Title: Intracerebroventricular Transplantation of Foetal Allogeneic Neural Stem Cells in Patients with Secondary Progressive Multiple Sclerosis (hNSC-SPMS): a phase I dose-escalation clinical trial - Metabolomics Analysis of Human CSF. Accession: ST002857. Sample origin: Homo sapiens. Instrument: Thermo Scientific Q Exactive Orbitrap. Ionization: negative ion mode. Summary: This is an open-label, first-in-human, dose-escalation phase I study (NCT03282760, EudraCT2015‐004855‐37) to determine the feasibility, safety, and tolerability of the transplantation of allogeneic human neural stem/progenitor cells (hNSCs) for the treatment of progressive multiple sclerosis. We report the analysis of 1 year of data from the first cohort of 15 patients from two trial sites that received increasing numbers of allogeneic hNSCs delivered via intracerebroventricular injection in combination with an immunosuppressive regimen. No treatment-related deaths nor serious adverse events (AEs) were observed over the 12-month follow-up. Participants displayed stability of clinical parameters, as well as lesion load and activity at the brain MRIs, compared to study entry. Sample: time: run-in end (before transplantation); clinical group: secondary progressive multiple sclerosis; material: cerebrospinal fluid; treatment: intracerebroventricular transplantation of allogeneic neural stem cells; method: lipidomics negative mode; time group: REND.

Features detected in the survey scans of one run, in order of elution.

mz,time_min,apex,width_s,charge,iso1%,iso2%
319.177,1.21,1.1e4,4,-,-,-
298.177,1.21,1.1e4,5,-,-,-
398.982,1.21,8.9e3,3,-,-,-
271.941,1.21,1.6e4,5,-,-,-
238.145,1.21,1.2e4,8,-,-,-
146.024,1.21,1.1e4,10,-,-,-
174.954,1.21,1.0e4,4,-,-,-
158.126,1.21,8.3e3,4,-,-,-
223.081,1.22,3.3e4,7,-,-,-
448.307,1.22,2.0e4,4,-,-,-
237.992,1.22,1.4e4,7,-,-,-
247.120,1.22,1.4e4,12,-,-,-
746.138,1.22,1.3e4,4,-,-,-
178.061,1.22,1.2e4,15,-,-,-
165.085,1.22,1.1e4,5,-,-,-
201.103,1.22,1.1e4,8,-,-,-
508.121,1.22,1.1e4,7,-,-,-
191.101,1.22,1.0e4,2,-,-,-
462.142,1.22,1.0e4,5,-,-,-
129.055,1.22,8.5e3,2,-,-,-
141.053,1.22,8.1e3,3,-,-,-
158.071,1.23,1.2e4,9,-,-,-
182.101,1.23,1.1e4,6,-,-,-
127.000,1.23,1.1e4,12,-,-,-
145.076,1.23,1.6e4,60,-,-,-
245.130,1.23,9.7e3,3,-,-,-
171.077,1.24,1.3e4,53,-,-,-
296.161,1.24,1.1e4,5,-,-,-
150.066,1.25,8.5e4,3,-,-,-
264.172,1.25,1.7e4,18,-,-,-
276.172,1.25,1.2e4,5,-,-,-
257.240,1.25,1.1e4,4,-,-,-
324.193,1.25,1.1e4,3,-,-,-
237.044,1.25,1.0e4,4,-,-,-
238.871,1.25,8.7e3,5,-,-,-
221.104,1.26,1.3e4,5,-,-,-
208.950,1.26,1.2e4,4,-,-,-
381.009,1.26,8.3e3,4,-,-,-
391.286,1.27,2.2e4,9,-,-,-
160.935,1.27,1.7e4,32,-,-,-
237.136,1.27,1.4e4,9,-,-,-
128.034,1.27,1.2e4,12,-,-,-
441.017,1.27,1.1e4,5,-,-,-
146.965,1.28,5.5e4,10,-,-,-
327.193,1.28,1.5e4,5,-,-,-
240.968,1.28,1.0e4,2,-,-,-
288.182,1.29,1.6e4,11,-,-,-
156.056,1.29,1.5e4,8,-,-,-
276.136,1.29,1.3e4,5,-,-,-
522.084,1.29,1.3e4,9,-,-,-
137.071,1.29,1.0e5,3,-,-,-
174.992,1.29,4.1e4,58,-,-,-
157.051,1.29,1.6e4,11,-,-,-
281.151,1.29,1.6e4,10,-,-,-
284.170,1.29,1.4e4,4,-,-,-
316.979,1.29,1.2e4,9,-,-,-
292.167,1.29,1.2e4,8,-,-,-
204.123,1.29,9.9e3,3,-,-,-
194.981,1.29,8.7e3,6,-,-,-
215.129,1.29,8.5e3,6,-,-,-
297.244,1.30,1.7e4,9,-,-,-
195.138,1.30,1.0e4,2,-,-,-
209.067,1.30,9.8e3,3,-,-,-
160.087,1.30,9.6e3,7,-,-,-
311.223,1.30,9.4e3,4,-,-,-
145.097,1.30,9.0e3,7,-,-,-
179.056,1.30,1.1e4,9,-,-,-
175.133,1.30,9.8e3,3,-,-,-
187.133,1.30,7.6e3,4,-,-,-
150.066,1.31,7.8e4,4,-,-,-
222.933,1.31,4.3e4,4,-,-,-
174.113,1.31,2.1e4,64,-,-,-
242.221,1.31,1.7e4,14,-,-,-
194.082,1.31,1.5e4,13,-,-,-
171.138,1.32,5.7e4,59,-,-,-
255.055,1.32,1.9e4,9,-,-,-
227.004,1.32,1.6e4,5,-,-,-
185.082,1.32,1.4e4,10,-,-,-
360.017,1.32,1.1e4,4,-,-,-
154.106,1.32,1.0e4,2,-,-,-
202.029,1.32,7.3e4,7,-,-,-
223.677,1.32,3.8e4,6,-,-,-
251.140,1.32,2.2e4,13,-,-,-
281.249,1.32,1.7e4,7,-,-,-
200.129,1.32,1.6e4,56,-,-,-
268.167,1.32,1.4e4,3,-,-,-
155.070,1.32,1.0e4,3,-,-,-
136.076,1.32,9.7e3,2,-,-,-
462.138,1.33,1.3e4,5,-,-,-
208.950,1.33,1.2e4,2,-,-,-
218.093,1.33,1.2e4,8,-,-,-
187.097,1.33,1.1e4,7,-,-,-
447.134,1.34,3.9e4,5,-,-,-
220.996,1.34,3.4e4,100,-,-,-
183.077,1.34,2.5e4,66,-,-,-
374.045,1.34,2.4e4,3,-,-,-
222.318,1.34,1.7e4,4,-,-,-
335.975,1.34,1.7e4,11,-,-,-
135.044,1.34,1.6e4,16,-,-,-
381.010,1.34,1.0e4,4,-,-,-
